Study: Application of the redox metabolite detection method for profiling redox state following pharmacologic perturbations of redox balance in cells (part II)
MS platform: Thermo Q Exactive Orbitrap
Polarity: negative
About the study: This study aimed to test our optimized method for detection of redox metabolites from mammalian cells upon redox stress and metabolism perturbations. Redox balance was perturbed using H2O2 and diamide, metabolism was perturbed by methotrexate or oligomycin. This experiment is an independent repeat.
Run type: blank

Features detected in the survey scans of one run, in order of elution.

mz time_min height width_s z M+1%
124.040 8.65 1.6e4 11 - -
287.924 8.65 1.4e4 7 - -
235.182 8.65 1.3e4 4 - -
234.150 8.65 1.3e4 7 - -
261.132 8.65 1.3e4 4 - -
105.960 8.69 2.3e4 11 - -
177.129 8.69 2.0e4 33 - -
142.051 8.69 1.8e4 20 - -
118.051 8.69 1.7e4 35 - -
492.832 8.69 1.5e4 11 - -
203.093 8.69 1.5e4 13 - -
330.900 8.69 1.4e4 9 - -
256.947 8.69 1.3e4 4 - -
462.994 8.69 1.3e4 13 - -
140.036 8.73 2.1e4 31 - -
151.077 8.73 2.1e4 17 - -
251.166 8.73 2.0e4 9 - -
245.039 8.73 2.0e4 9 - -
347.879 8.73 1.9e4 10 - -
291.895 8.73 1.9e4 9 - -
386.870 8.73 1.7e4 7 - -
133.985 8.73 1.6e4 9 - -
149.061 8.73 1.6e4 17 - -
96.009 8.73 1.5e4 11 - -
309.893 8.73 1.3e4 11 - -
266.151 8.73 1.3e4 11 - -
116.035 8.76 2.9e4 66 - -
116.072 8.76 2.3e4 24 - -
96.989 8.76 2.2e4 24 - -
207.012 8.76 2.1e4 15 - -
298.157 8.76 2.1e4 9 - -
303.903 8.76 2.0e4 13 - -
182.931 8.76 1.7e4 9 - -
611.946 8.76 1.7e4 7 - -
280.874 8.76 1.4e4 13 - -
234.150 8.76 1.4e4 7 - -
227.129 8.78 1.4e4 9 - -
426.861 8.78 1.4e4 22 - -
244.992 8.80 2.7e4 39 - -
174.941 8.80 2.4e4 15 - -
114.020 8.80 2.2e4 44 - -
139.077 8.80 2.2e4 9 - -
332.959 8.80 2.0e4 9 - -
194.940 8.80 2.0e4 20 - -
322.863 8.80 1.9e4 6 - -
78.959 8.80 1.8e4 15 - -
362.877 8.80 1.6e4 14 - -
260.129 8.80 1.4e4 20 - -
287.924 8.80 1.4e4 9 - -
466.989 8.82 1.4e4 13 - -
354.876 8.82 1.4e4 13 - -
153.092 8.84 2.7e4 22 - -
150.002 8.84 2.3e4 42 - -
149.010 8.84 2.2e4 15 - -
213.143 8.84 1.7e4 13 - -
410.825 8.84 1.6e4 13 - -
350.957 8.84 1.5e4 11 - -
360.889 8.84 1.4e4 9 - -
293.196 8.84 1.3e4 9 - -
262.145 8.84 1.3e4 7 - -
109.041 8.87 2.7e4 15 - -
232.925 8.87 2.2e4 9 - -
282.904 8.87 2.1e4 9 - -
313.079 8.87 1.6e4 4 - -
293.406 8.87 1.6e4 7 - -
327.985 8.87 1.5e4 17 - -
362.911 8.87 1.4e4 15 - -
249.997 8.87 1.3e4 9 - -
492.872 8.87 1.3e4 7 - -
130.096 8.87 1.3e4 11 - -
259.920 8.91 2.6e4 27 - -
151.077 8.91 2.2e4 11 - -
298.047 8.91 2.1e4 8 - -
313.903 8.91 1.8e4 11 - -
452.841 8.91 1.5e4 11 - -
464.992 8.91 1.5e4 20 - -
275.013 8.91 1.3e4 7 - -
289.897 8.95 2.6e4 17 - -
250.920 8.95 2.5e4 17 - -
112.986 8.95 2.5e4 76 - -
280.898 8.95 2.5e4 24 - -
223.134 8.95 2.2e4 9 - -
265.164 8.95 2.1e4 15 - -
117.056 8.95 2.1e4 9 - -
86.025 8.95 2.0e4 9 - -
244.986 8.95 1.9e4 16 - -
125.061 8.95 1.9e4 31 - -
242.221 8.95 1.8e4 4 - -
288.920 8.95 1.7e4 15 - -
245.039 8.95 1.6e4 9 - -
227.129 8.95 1.3e4 11 - -
330.913 8.95 1.3e4 28 - -
189.077 8.98 2.9e4 13 - -
146.025 8.98 2.2e4 31 - -
342.879 8.98 2.2e4 9 - -
395.982 8.98 2.2e4 11 - -
406.903 8.98 2.0e4 7 - -
264.037 8.98 1.9e4 9 - -
254.919 8.98 1.8e4 11 - -
140.072 8.98 1.8e4 24 - -
